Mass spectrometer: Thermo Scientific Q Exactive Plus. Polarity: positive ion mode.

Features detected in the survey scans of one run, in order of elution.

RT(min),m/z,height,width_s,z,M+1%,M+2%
14.26,467.377,1.2e6,4,-,-,-
14.26,832.597,8.4e5,6,1,55,-
14.26,878.637,5.5e5,4,-,-,-
14.26,466.328,5.4e5,3,-,-,-
14.26,89.058,5.4e5,8,-,-,-
14.28,431.351,3.5e6,3,1,35,-
14.28,85.100,1.2e6,7,-,-,-
14.28,558.363,1.2e6,2,-,-,-
14.28,601.439,1.0e6,7,2,71,-
14.28,536.388,8.4e5,4,-,-,-
14.28,97.425,5.9e5,7,-,-,-
14.29,441.372,3.5e6,3,1,39,-
14.29,649.448,1.8e6,3,1,38,-
14.29,834.613,1.2e6,6,1,43,-
14.29,788.535,1.2e6,6,1,47,-
14.29,579.426,9.9e5,10,2,79,-
14.29,423.362,8.4e5,4,-,-,-
14.29,85.102,8.0e5,6,-,-,-
14.29,559.382,7.7e5,3,-,-,-
14.29,608.429,4.8e5,7,-,-,-
14.30,452.394,3.8e6,3,1,29,-
14.30,482.368,2.5e6,3,-,-,-
14.30,514.376,2.1e6,3,2,46,-
14.30,904.655,5.3e5,6,1,44,-
14.32,605.422,2.1e6,4,1,32,-
14.32,515.355,1.2e6,3,-,-,-
14.32,514.336,9.0e5,2,-,-,-
14.33,492.363,3.6e6,3,2,59,-
14.33,561.396,2.9e6,4,1,36,-
14.33,461.345,2.1e6,8,2,51,-
14.33,790.587,1.8e6,6,1,47,12
14.33,408.368,1.3e6,3,1,34,-
14.33,539.414,7.9e5,4,-,-,-
14.33,614.446,7.2e5,3,-,-,-
14.33,452.831,5.4e5,9,-,-,-
14.33,322.273,4.9e5,2,-,-,-
14.34,438.342,1.8e6,4,1,27,-
14.34,228.232,1.1e6,3,-,-,-
14.34,138.995,9.6e5,43,-,-,-
14.34,564.402,5.5e5,6,2,71,-
14.36,471.328,3.3e6,3,1,26,-
14.36,495.388,1.5e6,3,-,-,-
14.36,557.413,1.2e6,9,2,69,-
14.36,570.420,1.1e6,4,-,-,-
14.36,472.827,7.1e5,3,-,-,-
14.36,734.467,6.8e5,3,-,-,-
14.36,540.445,6.2e5,3,-,-,-
14.36,922.665,4.7e5,3,-,-,-
14.37,341.266,4.1e6,3,1,20,-
14.37,451.362,3.0e6,4,1,25,-
14.37,113.964,2.8e6,39,-,-,-
14.37,163.990,1.3e6,34,-,-,-
14.37,205.017,1.2e6,35,-,-,-
14.37,146.980,1.1e6,130,-,-,-
14.37,496.420,9.6e5,4,-,-,-
14.37,142.159,7.4e5,65,-,-,-
14.37,364.342,5.6e5,3,-,-,-
14.37,498.865,5.0e5,9,-,-,-
14.38,154.990,3.6e6,34,-,-,-
14.38,746.561,3.1e6,6,1,43,-
14.38,878.638,1.5e6,4,1,50,-
14.38,535.399,1.3e6,9,2,63,-
14.38,450.815,1.1e6,3,2,39,-
14.38,110.522,1.0e6,17,-,-,-
14.38,439.824,9.1e5,3,2,55,-
14.38,690.441,8.0e5,3,1,42,-
14.38,470.311,7.2e5,3,-,-,-
14.38,97.969,5.8e5,38,-,-,-
14.38,542.389,5.3e5,6,2,63,-
14.38,520.376,4.9e5,7,2,58,-
14.40,427.302,3.0e6,3,1,25,-
14.40,526.394,1.7e6,3,1,28,-
14.40,876.624,1.6e6,8,1,48,-
14.40,450.378,5.7e5,3,-,-,-
14.40,707.490,5.0e5,5,-,-,-
14.41,834.613,3.0e6,4,1,52,12
14.41,646.415,1.2e6,2,1,39,-
14.42,426.324,2.4e6,3,2,46,-
14.42,482.368,2.1e6,4,1,27,-
14.42,428.802,1.1e6,4,-,-,-
14.42,417.811,8.6e5,4,2,36,-
14.42,498.363,6.5e5,12,-,-,-
14.43,602.389,1.3e6,3,1,36,-
14.43,383.276,9.9e5,3,-,-,-
14.45,513.386,1.1e6,10,2,60,-
14.45,447.329,5.6e5,4,2,39,-
14.45,795.543,5.1e5,3,1,40,-
14.46,438.342,2.1e6,4,1,24,-
14.47,558.363,1.6e6,3,1,33,-
14.47,275.258,1.3e6,3,-,-,-
14.47,297.240,9.6e5,3,-,-,-
14.47,82.950,5.1e5,2,-,-,-
14.49,334.295,1.6e6,3,-,-,-
14.49,751.517,1.3e6,3,-,-,-
14.49,538.518,8.0e5,17,-,-,-
14.49,656.493,7.0e5,4,-,-,-
14.49,584.436,5.9e5,11,-,-,-
14.49,564.403,5.1e5,5,2,56,-
14.49,420.214,5.1e5,3,-,-,-
14.49,563.319,4.6e5,3,-,-,-
